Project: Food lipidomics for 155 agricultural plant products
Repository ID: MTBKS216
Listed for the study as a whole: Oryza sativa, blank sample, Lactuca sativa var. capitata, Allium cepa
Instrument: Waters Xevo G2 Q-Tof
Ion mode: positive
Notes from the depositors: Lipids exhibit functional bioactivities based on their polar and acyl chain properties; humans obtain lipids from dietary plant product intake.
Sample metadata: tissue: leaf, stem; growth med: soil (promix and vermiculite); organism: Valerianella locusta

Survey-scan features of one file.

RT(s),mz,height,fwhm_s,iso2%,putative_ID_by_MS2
14,495.2959,1.1e4,4,-,
14,381.0797,1.8e3,1,-,
15,378.1668,8.4e3,5,-,
15,705.2321,7.7e3,5,-,
15,802.3117,2.9e3,9,-,
17,485.1770,7.8e4,5,-,
17,340.2109,4.5e4,8,-,C18H30NO5+
17,501.1600,2.1e4,7,-,
17,519.1683,1.9e4,7,-,
17,654.2599,1.8e4,7,-,
17,816.2908,1.7e4,9,-,
17,638.2640,1.4e4,7,-,
17,195.0665,1.3e4,9,-,
17,341.1240,1.3e4,10,-,
17,684.3065,8.6e3,9,-,
17,325.0924,6.7e3,9,-,
17,656.2696,5.9e3,7,-,
17,469.2021,5.1e3,7,-,
17,640.2770,4.5e3,7,-,
17,323.1128,3.8e3,8,-,
17,254.1396,3.3e3,9,-,
17,814.2747,3.2e3,9,-,
17,818.2979,3.1e3,9,-,
17,209.0820,2.9e3,9,-,
17,593.1943,2.6e3,9,-,
17,536.1976,2.6e3,7,-,
17,177.0549,2.3e3,8,-,
17,163.0406,2.1e3,10,-,
17,209.1548,2.1e3,9,-,
17,213.0777,2.0e3,8,-,
17,521.1828,1.7e3,9,-,
19,181.0863,1.3e5,9,2,
19,199.0972,2.9e4,9,-,
19,163.0758,2.8e4,9,-,
19,376.1597,2.1e4,8,-,
19,464.2490,2.0e4,8,-,
19,345.1546,1.6e4,8,-,
19,359.1340,1.4e4,9,-,
19,135.0810,1.0e4,9,-,
19,356.2062,8.3e3,9,-,
19,198.1130,7.4e3,8,-,
19,352.1742,6.8e3,9,-,
19,309.1335,6.2e3,6,-,
19,327.1436,5.7e3,9,-,
19,165.0908,3.6e3,8,-,
19,698.3185,3.6e3,6,-,
19,133.0647,3.4e3,9,-,
19,107.0861,3.0e3,8,-,
19,117.0717,2.4e3,9,-,
19,524.2707,2.2e3,7,-,
19,147.0806,1.8e3,8,-,
19,153.0909,1.8e3,6,-,
19,167.1079,1.7e3,10,-,
19,460.2162,1.7e3,7,-,
21,478.2710,4.3e3,8,-,
21,506.2608,4.2e3,7,-,
21,466.2616,3.1e3,7,-,
23,627.2874,2.9e3,6,-,
23,552.3048,2.7e3,3,-,
25,265.1440,2.8e3,11,-,
25,179.1433,2.0e3,3,-,
26,313.1428,7.5e3,8,-,
27,181.1224,4.0e3,6,-,
29,516.2423,2.2e3,7,-,
31,199.1330,2.9e3,8,-,
31,265.1797,4.3e3,8,-,
36,268.1931,1.8e3,3,-,
37,268.1899,1.7e3,2,-,
37,225.1970,3.2e3,8,-,
39,268.1928,2.1e3,5,-,
41,181.1233,1.9e3,5,-,
44,213.1494,2.9e3,8,-,
45,315.1223,1.7e3,4,-,
47,269.2011,5.3e3,7,-,
47,327.1588,2.6e3,8,-,
48,267.1860,8.9e3,7,-,
48,268.1910,4.1e3,7,-,
52,293.2112,1.5e4,9,-,
53,275.2012,4.6e3,9,-,
56,294.2095,2.8e3,5,-,
56,227.1648,5.2e3,9,-,
56,181.1230,2.3e3,7,-,
62,558.2841,2.4e3,2,-,
65,558.2902,3.3e3,7,-,
70,275.1983,2.7e3,4,-,
71,275.2004,2.3e3,8,-,
72,277.2163,3.4e3,6,-,
76,316.2855,2.5e3,6,-,
76,149.0236,2.2e4,7,-,
77,279.1589,6.7e3,6,-,
77,518.3234,2.8e3,9,-,
78,205.0858,4.6e3,6,-,
79,1009.2905,2.1e3,5,-,
79,281.1648,1.9e3,6,-,
88,409.2710,3.3e3,2,-,
89,353.2679,9.0e3,5,-,
89,497.3116,2.6e3,5,-,
89,537.3031,3.6e3,5,-,
90,532.3469,5.3e3,4,-,
90,409.2736,4.4e3,4,8,
90,354.2735,1.9e3,5,-,
93,584.4174,1.9e3,2,-,
95,583.4134,3.8e3,6,-,
95,520.3380,5.0e3,5,-,
95,998.0490,1.8e3,3,-,
97,994.0463,1.8e3,4,-,
98,994.3007,2.1e3,4,-,
98,994.7888,1.8e3,2,-,
101,228.2323,2.9e3,5,-,
102,409.2720,2.0e3,6,-,
103,618.4262,2.5e3,5,-,
105,1005.0440,1.7e4,4,-,
105,1005.2948,1.8e4,4,-,
105,1005.7956,1.0e4,4,-,
105,1004.7933,7.1e3,4,-,
105,1339.3850,1.8e3,5,-,
105,1008.7999,1.6e3,5,-,
106,1008.5503,1.7e3,2,-,
107,504.3231,1.2e4,4,4,
107,487.2967,7.5e3,4,5,
107,545.3498,2.2e3,5,-,
109,228.2329,6.4e3,3,-,
109,398.2890,1.9e3,3,-,
113,1001.2944,2.4e4,4,-,
113,1001.0441,1.6e4,4,-,
113,1001.7952,1.4e4,3,-,
113,1000.7936,7.5e3,4,-,
113,1334.0654,3.5e3,3,-,
113,1005.0476,1.8e3,4,-,
114,496.3384,2.9e3,6,-,
114,1004.7971,2.4e3,3,-,
115,1000.8049,2.8e3,2,-,
116,354.2714,1.7e3,6,-,
117,393.2796,2.4e3,2,-,
117,261.2213,2.4e3,7,-,
118,353.2677,7.6e3,6,-,
118,297.2057,2.3e3,3,-,
119,384.3101,5.3e3,3,6,
119,375.2593,4.3e3,3,-,
119,375.2517,2.6e3,4,-,
119,375.2695,2.1e3,4,-,
121,619.4318,1.4e4,4,7,
121,618.4252,1.2e4,4,-,
124,259.2063,1.7e3,2,-,
125,812.4982,2.4e3,2,-,
125,336.3264,3.8e3,3,-,
125,798.4902,1.8e3,4,-,
126,700.4517,2.3e3,5,-,
126,770.4668,2.4e3,2,-,
126,770.4584,2.7e3,3,-,
128,840.5403,1.8e3,4,-,
129,629.2566,5.1e3,4,25,
129,628.2520,2.7e3,5,-,
129,352.3213,2.0e3,6,-,
129,566.3799,1.8e5,5,7,
129,383.3147,2.7e3,4,-,
132,704.4910,1.8e3,8,13,
134,704.4799,3.0e3,6,-,
136,256.2635,3.4e3,4,-,
136,263.2379,2.2e3,6,-,
136,355.2820,2.1e3,5,-,
136,618.4185,1.8e3,5,-,
137,315.2531,4.7e4,4,-,
137,241.1814,4.5e3,5,-,
137,259.1919,3.1e3,4,-,
138,301.2409,2.1e3,5,-,
138,814.5212,3.2e3,6,-,
138,800.5076,2.2e3,5,-,
139,593.2753,3.2e3,5,10,
140,772.4740,4.3e3,4,15,
140,602.4242,2.1e3,8,-,
140,801.4873,1.9e3,3,-,
140,796.5183,1.8e3,8,-,
140,618.4264,3.0e3,3,-,
141,702.4697,3.8e3,8,-,
141,256.2641,1.0e4,4,-,
142,660.4176,2.1e3,6,-,
143,826.5216,8.5e3,5,17,
143,660.4309,2.7e3,3,-,
144,784.4741,1.1e4,5,14,
145,680.4815,2.0e3,6,-,
147,638.4381,2.5e3,5,-,
147,790.5217,2.3e3,5,-,
149,696.4793,2.2e3,5,-,
150,331.2861,1.9e3,6,-,
150,749.4811,1.8e3,6,-,
152,601.4215,1.7e5,7,10,C40H57O4+
152,583.4127,5.4e4,8,11,
152,565.4019,1.7e4,9,-,
152,181.1236,5.8e3,8,-,
153,600.4149,6.5e4,14,-,
153,599.4047,5.8e3,6,-,
153,1139.3154,4.0e3,3,-,
153,617.4187,2.4e3,9,-,
153,604.4249,2.3e3,6,-,
154,636.4234,3.0e3,5,-,
154,840.5358,2.8e3,8,-,
154,415.3000,1.8e3,4,-,
155,798.4860,3.5e3,3,-,
156,828.5353,9.0e3,7,15,
156,567.4126,2.8e3,9,-,
157,786.4872,1.9e4,5,-,
157,820.5444,2.9e3,7,-,
157,1080.5666,1.7e3,5,-,
158,282.2213,2.4e4,5,-,
158,607.2901,7.1e3,6,-,
160,796.5175,9.0e3,8,-,
160,780.5258,2.7e3,12,-,
161,583.4144,3.9e4,6,-,
161,745.4815,4.0e3,9,-,
161,778.5073,3.0e3,6,-,
161,761.4821,2.3e3,8,-,
161,601.4219,3.6e5,6,10,C40H57O4+
161,986.6016,5.9e3,5,17,
161,491.3512,3.0e3,8,-,
161,221.1546,2.3e3,4,-,
162,970.6016,2.3e3,4,16,
163,1134.3188,1.4e4,4,-,
165,599.4119,4.4e3,11,-,
165,1081.2277,1.9e3,5,-,
165,810.5230,1.6e3,7,-,
166,800.4892,2.3e3,7,-,
167,284.2941,2.0e4,7,-,
167,762.4917,1.8e4,5,13,
167,804.5386,5.6e3,8,-,
169,822.5604,3.8e3,7,-,
170,1075.5700,5.1e3,5,-,
170,1075.9004,4.8e3,5,-,
171,228.1964,2.3e3,7,-,
173,848.5792,1.6e4,7,-,
173,433.7960,7.3e3,7,-,
173,412.7729,3.9e3,12,-,
173,441.7940,3.0e3,8,-,
173,432.7868,2.4e3,4,-,
174,806.5350,2.1e4,6,-,
174,412.7775,4.0e3,6,-,
174,780.5274,2.7e3,10,-,
175,310.3087,2.0e3,6,-,
177,824.5519,2.0e4,5,-,
177,776.5046,6.2e3,4,-,
177,829.4989,4.1e3,5,23,
177,828.4932,3.8e3,5,-,
177,812.5402,3.0e3,8,-,
177,773.5188,8.0e3,5,-,
177,611.4652,7.7e3,5,10,
177,813.5210,3.7e3,7,11,
177,789.5148,2.9e3,6,-,
177,796.5471,2.1e3,9,-,
177,818.5556,2.0e3,8,-,
178,627.4605,2.0e3,5,-,
178,811.5074,1.8e3,5,-,
179,860.5669,1.9e3,4,-,
179,790.5376,1.8e3,3,-,
182,601.4237,7.2e4,8,10,C40H57O4+
183,585.4297,3.9e4,6,9,
183,850.5958,2.6e4,8,16,
183,584.4217,1.4e4,8,-,
183,434.8043,9.9e3,8,-,
183,442.8019,5.4e3,7,-,
183,567.4196,3.8e3,10,-,
183,807.5314,2.1e3,7,-,
183,184.0741,1.9e3,9,-,
185,808.5502,3.2e4,7,7,
185,413.7805,5.1e3,7,-,
185,421.7767,3.3e3,8,-,
185,351.2682,3.1e3,6,-,
186,391.2834,7.1e4,6,-,
186,149.0234,2.4e4,6,-,
186,167.0340,1.1e4,6,-,
186,279.1591,1.1e4,6,-,
186,788.5420,3.7e3,8,-,
186,209.0813,3.2e3,7,-,
186,798.5663,2.1e3,24,35,
189,814.5572,2.3e3,11,-,
189,848.5809,9.2e3,8,-,
189,395.3676,6.6e3,5,-,
189,424.7890,5.3e3,12,-,
189,592.4542,4.2e3,9,-,
189,371.3153,3.6e3,7,-,
189,403.7683,2.1e3,11,-,
190,424.7929,5.9e3,13,-,
192,856.5238,8.5e4,6,-,C45H78NO12S+
192,826.5947,2.6e4,8,9,
192,430.8026,9.8e3,6,-,
192,422.8036,6.0e3,8,-,
193,736.4977,8.7e4,7,29,
193,784.5496,4.6e4,7,13,
193,409.7773,5.2e3,8,-,
193,339.2700,4.9e3,9,-,
196,926.5852,4.3e5,7,-,
196,779.5229,3.5e3,10,-,
198,820.5221,5.3e3,13,-,
198,931.5426,5.0e3,7,-,
198,732.4837,2.3e3,5,-,
199,425.8003,7.2e3,9,-,
199,767.4820,1.9e3,9,-,
201,338.3412,6.9e4,7,-,
201,750.5129,6.9e4,7,-,
201,792.5203,6.2e3,9,-,
201,334.2667,3.2e3,7,-,
201,791.5481,2.4e3,9,-,
201,818.5529,1.9e3,21,-,
202,594.4733,3.3e4,6,9,C35H64NO6+
202,762.5165,1.9e4,14,-,
202,404.7759,4.6e3,7,-,
202,755.5312,1.8e3,13,-,
204,397.3821,4.9e4,6,-,
204,832.5291,4.3e3,8,-,
204,714.5057,1.7e3,16,-,
204,413.8011,1.7e3,12,-,
206,551.4241,4.9e5,9,10,
206,568.4280,7.1e4,9,-,
206,569.4330,6.2e4,9,-,
206,928.6017,1.7e4,7,-,
206,345.2586,7.5e3,9,-,
206,399.3486,6.3e3,7,-,
209,764.5307,2.2e6,7,13,
209,835.5427,3.6e4,7,-,
209,747.5033,3.1e4,9,17,
209,587.4584,2.8e4,9,-,
209,335.2578,2.8e4,9,-,
209,337.2730,5.9e3,13,-,
209,724.4899,5.9e3,11,-,
209,309.2401,2.9e3,9,-,
209,731.4959,2.2e3,13,-,
211,954.6169,6.6e5,11,19,
211,1507.0203,1.4e4,9,-,
211,805.5594,1.2e4,13,22,
211,775.5361,8.0e3,6,-,
213,760.5126,1.6e5,9,-,
213,744.4906,3.9e4,13,-,
213,833.5201,1.4e4,13,-,
213,752.5251,1.2e4,9,-,
213,1486.9830,1.2e4,8,-,
213,851.5519,8.2e3,13,-,
215,778.5381,9.3e5,8,-,PC 36:6; C44H76NO8P [M+H]+
215,1523.0365,2.5e4,6,-,
215,781.5481,2.3e4,6,-,
215,740.5279,1.2e4,20,15,
215,836.5956,3.4e3,11,-,
217,762.5275,1.5e5,9,-,PG 34:3; C40H73O10P [M+NH4]+
217,573.4866,1.2e5,11,-,
217,745.5010,8.4e4,9,-,C40H73O10P [M+H]+
217,931.6201,9.8e3,15,-,
217,1525.0469,9.7e3,13,-,
217,1482.9935,6.6e3,15,-,
217,1488.0053,5.9e3,11,-,
217,1492.0076,4.4e3,11,-,
217,803.5539,2.2e3,9,-,
220,728.5229,3.3e4,13,-,
220,726.5079,3.2e4,11,-,
220,597.4862,6.4e3,11,-,
222,766.5462,4.4e5,7,14,
222,551.4245,7.6e4,9,10,
222,587.4662,7.5e4,7,-,
222,754.5391,3.4e4,9,-,
222,568.4260,1.8e4,11,-,
222,1515.0645,1.2e4,13,-,
222,700.4923,9.1e3,11,-,
222,808.5708,7.5e3,15,-,
222,1517.0667,5.4e3,11,-,
222,1512.0533,4.9e3,7,-,
222,959.6452,3.9e3,11,-,
222,750.5241,3.3e3,11,-,
222,567.4206,2.5e3,9,-,
222,686.4747,2.3e3,13,-,
224,1526.0569,5.2e3,13,-,
224,1463.0176,3.0e3,9,-,
226,792.5611,2.3e6,11,13,
226,780.5530,8.4e5,11,-,C44H78NO8P [M+H]+
226,775.5337,2.9e4,11,-,
226,335.2565,2.7e4,11,-,
226,595.4711,1.7e4,13,-,
226,696.5411,1.2e4,13,-,
226,758.5285,6.0e3,9,-,
226,337.2723,6.0e3,11,-,
226,616.4904,4.6e3,9,-,
226,1560.1048,3.5e3,6,-,
228,739.5129,1.0e5,11,-,
228,764.5436,3.2e4,6,-,
228,742.5386,2.6e4,13,-,
228,702.5060,2.0e4,13,-,
228,747.5175,1.8e4,9,-,
228,1518.0597,1.6e4,13,-,
228,576.5058,1.1e4,17,-,
228,784.5577,9.4e3,13,-,
228,1529.0691,2.5e3,17,-,
230,932.6316,6.2e5,6,17,
230,738.5183,1.2e5,11,-,
230,1465.0317,1.3e4,8,-,
230,730.5365,1.2e4,13,-,
230,1501.0467,9.2e3,6,99,
230,1492.0527,7.5e3,15,-,
230,1461.0129,4.3e3,15,-,
230,1468.0331,2.6e3,15,-,
230,780.3939,2.0e3,18,-,
233,768.5598,1.3e5,9,14,
233,549.4866,8.4e4,6,-,
233,721.5015,3.6e4,6,-,
233,589.4812,2.1e4,7,-,
